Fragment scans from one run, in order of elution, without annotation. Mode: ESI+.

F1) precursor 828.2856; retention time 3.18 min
106.063		331
114.003		124
160.042		248
161.055		139
162.035		115
174.057		431
175.054		113
186.083		128
191.080		145
192.046		335
197.040		122
218.021		111
219.059		111
241.103		143
265.145		124
299.123		156
333.084		124
341.089		113
350.116		999
350.173		120
351.125		222
352.125		130
470.990		98
477.948		147
501.156		102
547.538		137
581.051		117
591.041		124
605.932		102
622.182		107
626.613		117
642.597		143
695.175		126
737.175		122
747.672		102
825.964		115

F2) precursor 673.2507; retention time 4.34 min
137.057		163
137.129		219
146.086		147
151.037		348
155.090		145
163.077		160
169.050		140
181.048		999
199.064		168
199.107		178
207.093		140
249.111		158
250.146		170
251.125		193
253.101		153
264.103		214
293.112		145
301.089		147
313.093		295
317.133		155
325.077		229
329.131		155
331.158		153
343.105		348
343.142		175
346.999		150
364.143		191
367.145		147
370.815		145
407.257		147
415.230		155
445.221		165
466.277		142
481.243		160
494.754		168
522.175		142

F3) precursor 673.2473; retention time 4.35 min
95.068		92
95.084		143
109.031		101
115.057		110
127.038		103
135.019		131
151.039		352
164.935		95
165.088		103
169.050		104
169.084		97
175.081		92
181.052		999
182.052		256
187.071		103
199.065		92
283.172		97
295.131		94
296.073		90
296.824		113
301.158		97
313.093		111
331.154		103
335.091		92
343.181		94
344.124		97
351.222		166
361.160		115
373.058		106
396.027		94
421.153		92
471.913		115
494.295		111
532.831		113
571.269		94
588.930		99

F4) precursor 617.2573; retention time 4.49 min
141.056		72
162.053		75
169.107		92
182.110		76
210.154		75
265.061		82
265.109		96
270.081		78
290.045		82
293.171		86
299.044		92
300.938		80
305.225		83
323.180		75
331.223		83
332.128		116
342.151		75
349.188		72
355.126		99
361.009		73
396.855		90
398.432		103
425.030		102
428.891		76
462.414		85
483.143		93
510.136		113
515.020		73
525.156		72
527.249		73
548.738		82
550.990		73
553.307		72
557.115		75
615.235		93
617.256		999

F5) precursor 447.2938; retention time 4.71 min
99.990		112
103.036		138
105.074		104
106.064		100
111.847		153
123.055		123
125.003		93
135.077		95
139.071		93
145.101		93
159.101		95
161.095		89
165.093		93
189.050		121
189.110		98
203.074		131
213.017		102
229.074		110
237.101		91
245.092		87
259.181		93
265.151		121
276.968		93
279.156		117
290.142		119
292.162		87
305.910		146
315.185		104
328.072		100
333.172		98
335.047		129
351.177		144
371.175		102
375.176		142
445.335		106
447.293		999

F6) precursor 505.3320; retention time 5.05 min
95.047		94
99.038		87
101.983		81
113.055		110
118.864		75
119.048		81
125.098		98
166.047		86
167.038		87
197.009		103
212.144		92
213.112		83
223.143		86
227.125		81
231.058		92
231.124		98
233.062		86
235.100		98
237.078		109
262.114		86
269.131		78
283.079		94
289.080		72
326.109		83
338.063		107
362.135		75
363.207		77
369.186		77
377.224		98
391.027		80
400.203		116
427.139		78
450.240		75
454.023		74
455.337		92
505.331		999

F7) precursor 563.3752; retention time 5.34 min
91.053		134
95.993		77
125.093		79
139.040		88
140.038		82
143.094		71
163.034		93
197.130		88
205.079		78
209.089		78
223.084		79
245.132		79
249.066		92
251.131		72
257.156		82
260.238		88
265.174		79
295.114		71
298.877		71
302.101		95
349.160		78
387.231		71
400.211		74
403.219		78
419.967		75
421.166		75
424.190		84
454.764		81
467.175		75
483.662		77
485.189		74
516.464		82
539.326		89
561.298		89
561.338		130
563.375		999

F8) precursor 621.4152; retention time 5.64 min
83.087		96
97.115		113
100.073		96
107.087		139
122.095		116
125.092		86
147.085		105
171.106		98
183.093		100
189.113		90
195.059		120
199.088		90
201.121		85
201.169		103
218.973		109
231.103		86
268.160		109
269.082		115
294.176		128
369.030		88
376.969		105
395.201		90
409.157		103
413.236		115
423.220		103
447.234		98
484.279		118
485.229		109
507.280		96
531.305		124
549.045		92
549.292		94
562.344		98
571.341		116
619.365		122
621.419		999

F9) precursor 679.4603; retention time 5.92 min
121.071		133
175.131		119
194.936		103
195.100		105
205.121		100
223.131		115
239.008		96
253.161		131
260.135		113
263.141		109
276.165		98
320.252		105
337.193		105
343.048		117
346.074		117
349.206		125
352.105		133
355.283		96
356.209		113
359.032		94
377.166		107
394.027		96
444.966		121
458.106		135
461.209		125
464.399		125
481.243		109
495.294		131
524.658		105
533.175		100
538.052		121
570.979		98
580.284		109
677.314		96
677.447		113
679.458		999

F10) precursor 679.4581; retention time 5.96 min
77.040		99
97.988		83
117.070		111
123.119		92
131.087		85
136.123		80
141.066		78
164.076		81
164.943		105
184.075		216
189.108		81
207.110		80
221.155		86
231.154		94
235.176		139
237.150		86
247.181		85
264.142		99
265.096		89
278.194		86
313.050		91
322.187		99
355.242		78
367.180		77
445.280		81
453.680		108
461.269		86
471.132		89
541.104		78
547.593		83
598.254		100
610.279		85
611.188		85
615.356		92
620.303		92
679.460		999

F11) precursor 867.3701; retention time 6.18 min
91.051		53
106.085		64
137.060		50
157.108		47
160.087		62
167.107		58
237.171		54
252.169		46
258.180		78
311.175		61
312.941		44
313.930		57
377.139		60
405.141		49
411.238		47
422.746		58
425.218		46
436.216		71
437.187		73
441.781		57
452.051		64
453.166		999
453.241		60
453.271		51
454.168		515
454.289		48
455.169		168
455.209		82
455.239		54
456.181		106
457.162		52
529.258		48
541.035		58
696.238		52
828.007		49
836.298		46

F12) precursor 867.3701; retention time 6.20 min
119.839		72
151.078		68
169.102		61
237.107		74
246.073		61
249.188		63
275.155		65
277.852		60
299.161		69
302.101		75
312.147		65
411.150		57
437.193		126
447.027		62
451.257		83
453.167		999
453.246		74
454.019		71
454.170		325
455.169		204
455.320		65
456.126		70
469.572		59
511.187		72
528.555		65
532.300		59
565.270		72
589.804		61
665.077		62
740.476		61
752.980		80
754.099		61
755.131		65
764.011		67
799.452		72
865.427		63

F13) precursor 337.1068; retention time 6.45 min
78.043		71
81.068		82
105.033		219
112.074		59
131.080		84
134.950		62
149.058		133
150.066		64
151.071		81
160.991		130
161.997		85
164.981		82
172.124		76
180.004		158
181.003		95
197.017		57
198.012		68
208.842		64
215.027		143
216.031		90
219.017		95
241.103		123
257.044		64
276.145		84
284.180		96
287.187		90
302.287		64
333.760		37
337.102		999

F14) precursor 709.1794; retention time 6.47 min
85.110		47
111.973		60
136.075		45
191.139		49
226.847		49
251.135		61
286.063		49
291.105		66
302.834		45
337.106		999
337.167		57
337.782		50
338.111		231
339.100		83
363.301		59
372.095		52
391.041		117
391.071		56
392.052		49
393.276		59
395.057		59
396.042		48
399.074		189
399.137		46
409.057		111
410.057		78
411.050		86
417.085		67
417.185		47
487.298		51
534.255		49
542.206		55
619.230		58
620.215		50
659.399		45
660.385		51

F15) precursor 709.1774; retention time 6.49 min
91.108		64
93.065		65
149.065		53
149.093		63
247.128		61
267.051		77
297.135		85
301.186		59
334.091		74
334.131		53
336.945		63
337.103		999
338.108		121
339.111		89
348.141		84
391.050		60
393.053		70
393.218		66
395.062		70
397.056		68
399.079		80
408.062		53
409.057		169
410.001		55
410.059		59
411.056		75
413.050		81
416.236		57
417.083		62
465.154		67
505.155		52
509.253		56
522.339		58
670.254		58
675.612		63
683.251		56

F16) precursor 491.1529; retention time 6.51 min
60.054		72
95.014		70
105.031		58
125.105		59
138.097		62
149.057		311
161.995		79
176.066		62
199.009		66
215.017		68
259.149		80
273.183		72
277.137		86
277.183		69
279.096		72
282.083		75
293.075		70
334.097		999
335.103		68
336.091		87
337.100		110
347.114		78
348.281		62
351.405		67
354.231		61
367.988		63
371.072		97
372.210		58
389.040		107
399.085		78
416.069		62
450.345		72
451.043		103
459.099		59
469.042		58
475.106		248

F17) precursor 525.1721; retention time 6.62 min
105.082		111
129.072		111
133.095		107
184.072		71
185.013		79
187.112		96
219.050		96
224.955		69
226.168		84
227.176		118
263.187		67
265.076		92
281.179		97
289.192		94
301.037		133
304.104		116
323.158		69
333.089		69
334.156		79
334.952		92
351.084		64
353.162		69
363.165		123
368.202		97
369.224		74
371.194		67
371.240		92
377.193		87
391.247		96
397.179		84
401.911		65
403.135		81
463.402		72
472.337		84
523.312		81
525.171		999

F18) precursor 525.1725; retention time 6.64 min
99.044		152
116.069		138
133.090		147
159.010		126
171.106		122
193.169		131
201.124		138
201.160		131
225.072		113
227.053		113
249.152		129
253.139		135
262.110		138
271.942		101
293.112		181
299.167		110
305.103		129
320.056		138
341.224		133
355.118		149
362.131		122
365.198		101
384.022		129
393.242		106
395.164		117
403.163		135
404.189		126
405.241		138
413.179		119
415.984		113
435.037		122
453.019		149
487.367		106
507.270		140
523.293		124
525.172		999

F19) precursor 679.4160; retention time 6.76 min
133.100		121
160.133		160
160.208		114
166.095		125
167.110		116
203.179		148
216.989		132
227.130		273
261.181		158
273.223		123
275.162		132
277.217		151
289.209		141
292.004		141
295.128		137
300.775		123
315.188		137
317.186		125
337.108		132
338.107		167
349.185		160
365.141		118
371.160		132
379.238		137
395.236		127
406.219		151
425.313		148
437.247		137
499.329		158
529.131		162
545.878		148
599.392		118
605.291		116
633.458		137
675.943		137
679.417		999

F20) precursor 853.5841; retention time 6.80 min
117.093		120
136.114		98
152.123		123
153.088		156
167.102		114
178.140		134
185.100		176
200.896		163
210.088		98
227.131		145
232.914		127
307.246		145
312.864		132
371.252		125
451.937		103
454.472		123
464.232		120
491.347		100
501.249		98
513.094		120
525.688		105
562.334		105
602.838		143
652.521		134
669.020		134
678.996		98
683.373		96
697.440		105
726.135		125
737.012		140
795.758		125
825.441		105
833.588		103
850.481		114
851.480		134
853.581		999

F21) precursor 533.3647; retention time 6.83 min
99.986		124
149.096		98
151.071		98
172.989		113
175.068		92
184.071		101
188.106		137
198.906		124
209.129		94
229.083		103
271.094		105
272.084		158
273.121		94
275.122		116
321.000		86
321.199		94
325.223		118
326.705		90
330.023		86
333.158		124
338.813		88
339.113		109
357.161		103
369.240		101
383.232		126
437.130		86
457.116		130
465.167		88
467.278		141
471.180		107
479.105		111
479.170		96
495.330		122
517.408		105
531.332		105
533.367		999

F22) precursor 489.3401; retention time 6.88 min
46.902		86
98.981		92
131.087		102
142.949		123
159.081		98
160.075		153
162.005		123
164.922		79
174.128		100
177.089		130
246.894		102
249.069		94
258.874		96
261.185		77
272.967		107
301.203		75
348.905		88
350.198		75
364.056		96
365.141		148
373.166		111
377.104		73
379.215		73
389.185		79
401.163		92
403.295		84
419.176		98
420.174		105
421.172		92
421.259		79
430.147		96
437.190		182
438.203		86
469.416		121
487.350		107
489.340		999

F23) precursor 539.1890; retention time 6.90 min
87.039		182
97.100		140
101.056		129
111.081		166
121.107		116
125.094		119
142.097		132
142.961		111
155.099		132
161.100		119
164.925		169
167.066		171
169.019		169
171.101		161
200.119		121
237.116		113
241.192		134
253.139		137
257.153		132
267.042		124
275.818		134
293.235		121
298.989		121
305.093		137
318.143		116
324.210		177
402.892		105
405.158		153
418.148		111
419.153		129
421.121		142
437.168		127
437.301		132
481.117		137
501.040		132
539.187		999

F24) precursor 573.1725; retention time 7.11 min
117.072		48
125.099		44
133.083		42
133.104		77
146.094		48
149.062		50
155.112		57
164.935		44
171.114		46
174.117		54
177.134		54
191.175		45
204.183		50
227.122		44
233.076		68
243.116		60
291.196		56
293.205		49
327.133		46
329.186		42
333.020		48
337.103		48
343.232		57
359.247		60
371.145		48
374.095		49
381.090		49
382.093		56
408.100		43
415.243		47
427.233		57
448.133		48
455.231		45
521.409		44
530.288		49
573.171		999

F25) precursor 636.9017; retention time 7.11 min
89.057		369
124.077		897
133.087		636
158.127		318
165.087		346
166.089		403
175.098		426
177.111		999
183.088		414
188.099		426
203.116		414
204.109		363
210.108		431
211.132		340
221.141		346
222.156		352
232.126		471
247.207		363
248.207		443
273.164		414
284.167		318
291.223		590
292.229		505
293.232		335
333.713		369
355.722		346
363.187		352
363.245		329
379.931		340
388.233		335
407.185		324
408.269		329
424.808		449
485.308		346
574.352		335
634.935		369

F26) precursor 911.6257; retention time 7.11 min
107.088		191
117.093		163
119.085		124
152.077		115
161.019		98
175.131		98
176.058		141
228.160		100
242.280		108
255.183		127
258.969		98
283.149		146
293.208		127
297.238		110
319.182		96
327.198		131
366.137		129
387.165		100
389.205		105
399.202		141
421.288		124
436.250		112
455.222		115
466.815		143
485.303		105
583.896		143
605.936		131
749.292		117
826.984		129
844.135		110
861.557		117
874.535		98
875.311		96
908.529		98
909.424		103
911.630		999

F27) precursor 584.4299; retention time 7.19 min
95.049		84
98.067		72
111.110		57
121.063		49
137.092		44
147.112		72
171.044		53
173.096		55
178.109		58
181.116		46
183.099		54
211.167		55
242.282		999
243.286		300
248.207		78
259.056		49
267.175		56
277.087		45
277.183		71
294.209		49
305.149		64
321.142		55
337.219		45
351.181		52
363.188		51
365.140		101
383.306		44
384.280		87
395.173		44
407.803		55
408.936		44
435.163		63
454.807		49
475.041		44
488.215		51
566.230		64

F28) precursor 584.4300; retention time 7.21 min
93.065		64
95.082		56
97.103		83
113.099		53
123.044		97
131.067		66
136.089		61
141.063		88
144.073		93
163.074		56
178.998		64
205.127		58
212.156		55
223.010		59
227.128		77
228.136		66
237.021		83
242.283		999
243.288		332
244.289		66
272.002		78
301.213		60
354.138		89
365.125		104
395.125		55
425.210		61
437.076		55
441.029		80
479.013		56
501.071		54
506.282		67
565.314		67
579.255		55
581.012		55
581.329		94
582.371		64

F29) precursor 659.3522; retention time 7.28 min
95.045		120
123.134		129
131.085		109
132.068		88
145.163		97
185.084		114
192.108		159
195.131		114
225.150		99
261.217		88
264.158		92
274.088		109
274.967		90
298.185		120
309.257		112
317.219		135
319.225		159
320.224		92
347.262		129
349.202		116
365.136		999
366.138		311
371.176		124
409.334		135
457.274		109
457.333		146
497.306		94
505.804		92
515.182		101
533.149		109
546.980		88
561.416		88
562.407		118
563.368		86
597.321		101
624.306		88

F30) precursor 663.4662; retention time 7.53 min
117.126		74
121.067		114
134.019		107
136.082		74
145.010		78
147.117		83
166.982		99
171.101		86
184.077		300
193.120		79
219.215		111
234.169		83
257.156		94
267.074		104
291.166		97
292.202		116
305.893		84
331.021		109
337.096		83
337.932		89
345.236		74
359.154		111
361.202		71
448.744		79
481.283		74
487.312		84
593.475		87
603.268		92
611.410		96
619.404		86
624.361		74
640.684		139
645.796		84
649.403		74
661.450		147
663.467		999

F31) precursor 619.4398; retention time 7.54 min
137.094		88
142.947		73
207.108		68
216.919		68
229.194		77
235.119		56
241.999		71
245.185		87
256.086		60
259.095		80
263.197		83
288.243		88
291.190		114
304.865		97
307.198		117
311.207		60
318.211		60
321.235		85
325.209		78
337.183		75
338.338		90
371.249		82
384.206		58
387.212		61
387.251		73
397.207		70
400.176		60
423.304		133
430.177		66
509.244		90
542.336		75
559.351		56
610.766		78
617.337		92
617.432		111
619.437		999

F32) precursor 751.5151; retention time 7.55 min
133.091		135
135.010		118
153.110		114
241.115		101
275.191		133
281.182		129
283.025		92
319.154		84
329.179		95
347.259		94
353.073		123
375.211		99
389.982		92
419.255		99
437.201		109
437.230		88
440.237		118
461.308		90
487.381		99
515.358		103
523.735		99
544.824		92
553.297		107
561.322		101
566.226		105
576.971		94
590.331		99
593.324		123
636.418		101
668.789		92
708.413		107
719.040		94
735.449		112
747.655		92
748.596		92
751.521		999

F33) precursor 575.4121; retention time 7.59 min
135.117		79
149.057		60
164.935		114
167.141		66
171.098		101
173.091		68
173.135		77
178.164		62
219.056		70
227.138		47
261.140		64
298.203		78
319.181		88
319.222		49
321.125		62
326.778		74
344.973		62
350.177		64
358.160		47
365.134		49
370.207		60
379.219		71
381.146		47
387.228		68
402.239		74
409.258		63
424.334		51
442.965		63
476.281		63
485.151		104
535.253		51
535.405		74
555.333		55
557.274		51
573.404		193
575.412		999

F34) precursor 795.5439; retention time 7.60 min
71.928		60
103.926		69
110.067		70
125.130		79
258.164		48
318.285		54
337.271		77
345.154		66
374.223		52
375.246		57
399.242		47
412.154		71
453.164		72
460.719		45
464.181		66
479.279		59
489.288		70
531.301		76
535.239		47
537.389		46
555.357		47
566.330		51
573.329		53
582.135		71
612.447		53
625.290		47
637.279		53
664.135		51
677.366		63
679.431		49
753.035		48
755.366		53
774.321		63
781.601		47
793.763		47
795.542		999

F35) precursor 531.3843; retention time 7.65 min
143.015		80
152.003		99
155.072		97
162.998		117
189.097		88
193.128		82
211.103		99
213.019		105
233.083		92
247.203		149
247.243		118
259.904		80
261.099		151
293.201		90
319.161		105
323.279		101
326.217		84
340.208		82
345.120		88
351.181		103
358.189		80
363.184		111
376.128		95
383.134		101
383.337		76
421.239		120
453.239		78
455.180		88
459.030		88
470.938		115
482.164		111
484.228		82
492.277		92
529.307		88
529.359		172
531.382		999

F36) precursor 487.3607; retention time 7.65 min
99.085		72
115.080		48
119.085		33
145.110		47
161.098		94
164.917		47
176.064		68
185.116		82
200.155		96
281.999		82
294.878		68
301.206		76
321.242		70
327.183		73
334.192		68
361.198		48
363.025		37
375.261		47
376.255		96
378.213		39
383.858		39
383.917		31
394.185		45
398.253		56
406.026		80
411.214		73
419.185		49
421.292		55
424.357		76
433.418		92
434.217		60
487.359		999

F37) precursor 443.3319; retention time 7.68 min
109.099		77
120.995		85
135.086		46
142.947		85
169.084		69
172.127		93
185.013		54
207.769		60
213.043		42
221.188		92
240.877		65
281.172		77
308.079		112
334.709		65
347.184		45
359.123		80
360.322		40
367.222		67
375.099		48
385.175		48
385.204		92
407.080		87
421.235		59
441.315		52
443.334		999

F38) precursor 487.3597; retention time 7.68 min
163.145		84
164.122		122
164.921		88
169.102		90
190.164		90
193.117		93
222.983		129
239.057		104
277.094		93
286.921		91
289.040		113
291.125		82
302.177		90
303.214		82
306.010		77
316.040		131
319.150		91
321.053		86
345.235		75
365.172		81
371.156		75
383.169		75
388.017		104
419.189		118
421.329		109
422.214		77
424.693		79
425.259		86
427.312		104
428.429		99
443.303		82
447.485		79
462.345		102
470.330		100
485.332		152
487.362		999

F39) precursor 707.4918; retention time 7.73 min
87.043		40
99.081		33
113.057		46
177.110		34
189.110		32
213.115		41
219.097		40
231.191		34
249.220		33
265.164		30
267.152		39
267.181		32
271.189		35
275.237		46
278.203		35
325.277		35
338.246		34
348.886		38
363.419		47
386.277		35
393.247		32
414.105		37
428.318		32
446.221		36
451.210		34
454.739		32
504.293		34
523.312		34
523.453		31
534.236		36
603.252		36
685.236		39
689.462		42
691.092		32
703.406		44
707.491		999

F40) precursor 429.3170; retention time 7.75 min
123.079		115
140.993		49
145.098		84
157.103		93
161.130		63
172.124		73
200.122		60
205.030		75
208.173		118
221.129		70
233.071		67
235.207		49
239.162		55
253.104		72
268.870		72
297.184		66
303.103		60
311.291		73
312.305		78
324.324		96
325.339		102
326.332		61
330.970		76
332.230		93
338.209		52
339.182		82
343.214		85
357.204		84
371.298		81
377.208		79
391.318		73
408.349		57
409.177		78
409.346		66
424.092		84
429.318		999

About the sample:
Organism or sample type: Mus musculus
Acquired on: maXis
Health: healthy
Sex: female
Extract: ethanol-water (9:1)
Method: extraction ethanol-water (9:1); C18 positive ESI
Genotype: germ free
Dataset: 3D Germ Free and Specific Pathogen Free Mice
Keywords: mouse
